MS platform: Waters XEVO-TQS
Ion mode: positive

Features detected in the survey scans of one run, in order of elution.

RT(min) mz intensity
1.21 161.841 5.2e6
1.21 187.129 4.8e6
1.21 122.082 4.8e6
1.21 251.597 4.8e6
1.21 252.109 4.7e6
1.21 214.786 4.7e6
1.21 251.853 4.7e6
1.21 252.237 4.6e6
1.21 166.450 4.6e6
1.21 215.234 4.5e6
1.21 201.342 4.3e6
1.21 224.645 4.3e6
1.21 336.996 4.3e6
1.21 218.691 3.9e6
1.21 122.146 3.7e6
1.21 278.741 3.6e6
1.27 222.852 6.2e6
1.27 252.173 5.8e6
1.27 225.157 5.6e6
1.27 252.045 5.5e6
1.27 224.965 5.3e6
1.27 207.680 5.2e6
1.27 214.914 5.1e6
1.27 227.846 5.0e6
1.27 227.078 4.8e6
1.27 167.282 4.7e6
1.27 227.974 4.7e6
1.27 367.788 4.5e6
1.27 227.910 4.4e6
1.27 164.593 4.4e6
1.27 279.125 4.3e6
1.27 227.782 4.2e6
1.27 215.170 4.1e6
1.27 227.718 4.1e6
1.27 368.748 3.9e6
1.27 120.034 3.7e6
1.32 199.421 6.2e6
1.32 207.936 6.2e6
1.32 199.869 5.8e6
1.32 123.939 5.7e6
1.32 368.044 5.4e6
1.32 368.236 5.3e6
1.32 251.725 5.3e6
1.32 251.981 5.1e6
1.32 361.514 5.0e6
1.32 215.042 4.8e6
1.32 367.980 4.8e6
1.32 782.509 4.5e6
1.32 361.578 4.3e6
1.32 139.177 4.1e6
1.32 252.301 4.1e6
1.32 203.134 3.6e6
1.37 367.916 5.5e6
1.37 360.874 5.4e6
1.37 368.172 5.2e6
1.37 368.108 5.1e6
1.37 159.984 5.0e6
1.37 159.856 4.9e6
1.37 162.929 4.9e6
1.37 216.642 4.8e6
1.37 279.253 3.5e6
1.42 142.250 5.6e6
1.42 210.561 5.4e6
1.42 333.923 5.3e6
1.42 216.899 5.2e6
1.42 163.057 5.0e6
1.42 178.614 4.8e6
1.42 187.065 4.7e6
1.42 214.722 4.7e6
1.42 123.875 4.6e6
1.42 183.416 4.0e6
1.48 278.933 5.3e6
1.48 183.352 5.1e6
1.48 161.777 4.5e6
1.48 159.600 3.9e6
1.53 182.391 5.3e6
1.53 333.859 5.0e6
1.53 216.963 5.0e6
1.53 161.969 4.9e6
1.53 161.649 4.8e6
1.53 161.713 4.6e6
1.53 163.121 4.6e6
1.53 124.067 4.3e6
1.53 160.112 4.3e6
1.53 202.110 4.2e6
1.53 161.584 3.9e6
1.53 186.873 3.8e6
1.53 279.061 3.7e6
1.58 223.172 6.0e6
1.58 215.106 5.8e6
1.58 217.091 5.5e6
1.58 184.440 5.4e6
1.58 218.883 4.8e6
1.58 186.937 4.7e6
1.58 141.097 4.0e6
1.58 305.628 4.0e6
1.63 214.850 6.1e6
1.63 202.046 6.0e6
1.63 304.860 6.0e6
1.63 217.219 4.9e6
